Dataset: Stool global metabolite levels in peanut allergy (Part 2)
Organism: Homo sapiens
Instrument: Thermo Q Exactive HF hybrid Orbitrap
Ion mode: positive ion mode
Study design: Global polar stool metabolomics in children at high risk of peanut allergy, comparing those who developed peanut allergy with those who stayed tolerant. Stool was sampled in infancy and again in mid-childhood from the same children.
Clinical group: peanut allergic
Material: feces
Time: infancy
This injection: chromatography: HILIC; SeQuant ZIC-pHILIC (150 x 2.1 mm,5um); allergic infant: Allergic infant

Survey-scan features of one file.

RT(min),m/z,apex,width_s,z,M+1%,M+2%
16.45,137.985,1.2e5,14,-,-,-
16.47,122.007,2.8e5,72,-,-,-
16.47,121.089,2.8e5,9,-,-,-
16.47,213.143,2.1e5,12,-,-,-
16.47,124.041,2.0e5,21,-,-,-
16.47,163.133,2.0e5,30,-,-,-
16.47,171.150,1.5e5,27,-,-,-
16.50,138.062,3.1e5,7,-,-,-
16.50,121.041,3.1e5,9,-,-,-
16.50,135.092,2.3e5,39,-,-,-
16.50,166.065,1.2e5,23,-,-,-
16.54,120.973,1.5e5,13,-,-,-
16.58,165.103,1.7e5,17,-,-,-
16.62,138.120,4.6e5,13,-,-,-
16.62,205.154,1.3e5,22,-,-,-
16.65,163.133,1.4e5,19,-,-,-
16.67,138.122,5.3e5,5,-,-,-
16.67,121.042,4.6e5,10,1,10,-
16.67,416.212,2.1e5,30,-,-,-
16.69,137.706,1.2e5,14,-,-,-
16.71,416.216,1.8e5,27,1,26,-
16.71,205.156,1.5e5,27,-,-,-
16.71,122.081,1.5e5,16,-,-,-
16.73,121.089,6.7e5,18,-,-,-
16.75,121.078,1.5e5,53,-,-,-
16.75,166.065,1.3e5,26,-,-,-
16.80,94.046,1.2e5,6,-,-,-
16.82,117.103,3.2e5,23,-,-,-
16.82,349.181,2.8e5,60,-,-,-
16.82,146.137,1.4e5,5,-,-,-
16.82,141.051,1.3e5,53,-,-,-
16.84,88.076,4.6e5,32,-,-,-
16.84,147.113,3.7e5,24,-,-,-
16.84,117.091,1.7e5,13,-,-,-
16.84,180.087,1.3e5,15,-,-,-
16.84,130.087,1.2e5,17,-,-,-
16.86,138.120,6.3e5,15,-,-,-
16.86,120.973,1.5e5,15,-,-,-
16.86,138.150,1.2e5,14,-,-,-
16.88,121.089,8.1e5,7,-,-,-
16.88,124.042,1.9e5,16,-,-,-
16.90,182.103,5.8e5,13,-,-,-
16.90,226.156,4.6e5,14,-,-,-
16.90,100.076,2.0e5,28,-,-,-
16.90,95.050,1.7e5,15,-,-,-
16.92,121.017,1.3e5,19,-,-,-
16.92,128.071,1.3e5,54,-,-,-
16.94,121.042,7.6e5,7,-,-,-
16.94,121.051,1.5e5,14,-,-,-
16.94,124.042,1.5e5,12,-,-,-
16.94,119.069,1.4e5,19,-,-,-
16.96,298.189,2.3e5,25,1,12,-
16.96,186.945,1.3e5,40,-,-,-
16.99,182.129,3.3e5,6,-,-,-
16.99,103.124,1.6e5,20,-,-,-
16.99,95.050,1.5e5,15,-,-,-
16.99,77.039,1.3e5,18,-,-,-
17.01,93.070,4.9e5,39,1,6,-
17.01,349.177,3.6e5,60,1,21,7
17.01,257.162,3.6e5,27,1,12,-
17.01,97.992,3.2e5,39,-,-,-
17.01,298.186,2.6e5,19,1,11,-
17.03,137.707,2.1e5,17,-,-,-
17.03,120.749,1.9e5,10,-,-,-
17.03,138.478,1.6e5,10,-,-,-
17.03,121.382,1.5e5,17,-,-,-
17.05,144.081,3.6e5,46,-,-,-
17.05,94.046,1.3e5,19,-,-,-
17.05,162.092,1.2e5,11,-,-,-
17.07,182.103,7.0e5,10,-,-,-
17.07,164.128,4.6e5,12,-,-,-
17.07,139.089,3.9e5,44,-,-,-
17.07,257.160,3.6e5,25,-,-,-
17.07,171.113,1.6e5,19,-,-,-
17.07,194.130,1.4e5,10,-,-,-
17.07,138.033,1.4e5,39,-,-,-
17.09,138.122,6.1e5,4,-,-,-
17.09,121.090,6.1e5,5,1,14,-
17.09,182.130,1.5e5,14,-,-,-
17.11,168.946,1.3e5,19,-,-,-
17.13,120.973,1.6e5,12,-,-,-
17.15,86.097,3.0e5,27,-,-,-
17.15,124.042,2.0e5,36,-,-,-
17.17,138.063,7.7e5,5,-,-,-
17.17,121.042,7.4e5,5,-,-,-
17.17,122.007,2.7e5,23,-,-,-
17.17,137.706,1.6e5,24,-,-,-
17.17,137.985,1.5e5,44,-,-,-
17.17,121.017,1.3e5,14,-,-,-
17.19,138.120,7.5e5,9,-,-,-
17.19,182.103,5.0e5,18,-,-,-
17.22,121.089,6.7e5,5,-,-,-
17.22,188.176,1.4e5,15,-,-,-
17.24,130.087,1.5e5,20,-,-,-
17.26,102.092,3.6e5,27,-,-,-
17.26,171.113,1.8e5,25,-,-,-
17.26,128.071,1.5e5,58,-,-,-
17.26,256.178,1.4e5,41,-,-,-
17.28,125.038,2.5e5,92,-,-,-
17.28,146.981,1.9e5,36,-,-,-
17.30,138.062,7.4e5,6,-,-,-
17.30,121.041,7.3e5,9,1,9,-
17.30,86.097,3.4e5,6,-,-,-
17.30,163.133,1.7e5,37,-,-,-
17.30,70.066,1.5e5,6,-,-,-
17.30,120.973,1.4e5,13,-,-,-
17.30,171.149,1.4e5,19,-,-,-
17.32,256.175,1.9e5,31,1,20,-
17.34,138.121,6.9e5,9,-,-,-
17.34,138.063,4.4e5,8,-,-,-
17.34,121.042,4.4e5,6,1,15,-
17.34,169.098,1.2e5,16,-,-,-
17.36,212.140,5.3e5,24,-,-,-
17.36,150.055,2.2e5,26,-,-,-
17.36,130.087,1.8e5,15,-,-,-
17.36,121.052,1.4e5,13,-,-,-
17.39,121.089,6.7e5,7,-,-,-
17.39,163.133,1.9e5,23,-,-,-
17.39,76.076,1.8e5,21,-,-,-
17.39,289.152,1.5e5,31,-,-,-
17.39,84.081,1.4e5,59,-,-,-
17.39,254.235,1.4e5,16,-,-,-
17.41,70.066,3.5e5,6,-,-,-
17.41,188.176,1.7e5,13,-,-,-
17.43,102.092,1.7e5,12,-,-,-
17.45,138.120,4.1e5,9,-,-,-
17.45,121.089,3.9e5,11,-,-,-
17.45,187.127,2.3e5,18,-,-,-
17.45,133.125,1.9e5,11,-,-,-
17.45,164.129,1.6e5,9,-,-,-
17.45,146.081,1.3e5,37,-,-,-
17.47,141.051,1.4e5,47,-,-,-
17.47,195.114,1.3e5,34,-,-,-
17.49,177.062,3.7e5,26,-,-,-
17.49,133.070,3.5e5,5,-,-,-
17.49,86.061,3.0e5,9,-,-,-
17.49,254.087,1.9e5,25,-,-,-
17.49,150.057,1.7e5,6,-,-,-
17.49,116.048,1.3e5,18,-,-,-
17.51,97.992,3.2e5,30,-,-,-
17.53,133.125,3.5e5,5,-,-,-
17.53,254.233,1.9e5,14,-,-,-
17.53,265.188,1.7e5,15,-,-,-
17.57,70.066,7.1e5,11,1,5,-
17.57,121.041,4.7e5,16,-,-,-
17.57,171.150,1.5e5,20,-,-,-
17.57,265.186,1.3e5,15,-,-,-
17.59,138.062,3.7e5,5,-,-,-
17.59,121.088,1.8e5,4,-,-,-
17.61,134.095,2.4e5,21,-,-,-
17.61,121.090,2.3e5,10,-,-,-
17.63,133.070,3.2e5,7,-,-,-
17.63,182.103,2.7e5,18,-,-,-
17.63,255.158,1.7e5,29,-,-,-
17.63,255.157,1.6e5,30,-,-,-
17.63,150.056,1.3e5,5,-,-,-
17.63,166.065,1.2e5,21,-,-,-
17.65,103.087,5.6e5,25,-,-,-
17.65,133.124,2.6e5,7,-,-,-
17.65,171.113,1.5e5,9,-,-,-
17.67,70.066,6.6e5,9,-,-,-
17.67,191.139,3.1e5,24,-,-,-
17.71,138.121,2.6e5,9,-,-,-
17.71,133.125,2.4e5,18,-,-,-
17.74,86.061,6.8e5,24,-,-,-
17.74,242.162,3.2e5,39,-,-,-
17.74,121.042,2.3e5,5,-,-,-
17.74,254.089,1.3e5,19,-,-,-
17.80,242.160,2.7e5,37,1,10,-
17.80,138.063,2.3e5,11,-,-,-
17.80,171.150,1.5e5,13,-,-,-
17.82,191.140,2.7e5,12,-,-,-
17.82,171.113,1.3e5,16,-,-,-
17.87,147.113,3.1e5,12,-,-,-
17.89,121.089,2.0e5,13,-,-,-
17.93,117.091,2.4e5,17,-,-,-
17.95,97.992,3.6e5,6,-,-,-
17.95,238.115,1.3e5,21,-,-,-
17.98,189.160,1.5e5,17,-,-,-
18.00,182.103,2.2e5,10,-,-,-
18.00,121.090,1.3e5,14,-,-,-
18.02,147.113,2.7e5,10,1,5,-
18.04,238.117,1.2e5,26,-,-,-
18.06,265.126,1.5e5,29,-,-,-
18.08,265.128,2.0e5,21,-,-,-
18.14,226.155,2.4e5,19,-,-,-
18.14,120.973,2.0e5,52,-,-,-
18.14,244.147,1.6e5,28,-,-,-
18.14,182.103,1.3e5,7,-,-,-
18.17,234.076,1.7e5,114,-,-,-
18.19,141.051,1.5e5,43,-,-,-
18.22,144.982,7.1e5,78,-,-,-
18.22,134.086,2.1e5,7,-,-,-
18.22,70.066,1.3e5,17,-,-,-
18.24,146.981,2.2e5,66,-,-,-
18.24,226.156,2.1e5,50,-,-,-
18.24,137.984,1.4e5,38,-,-,-
18.24,214.155,1.3e5,24,1,12,-
18.26,186.945,1.2e5,40,-,-,-
18.33,134.086,3.6e5,8,-,-,-
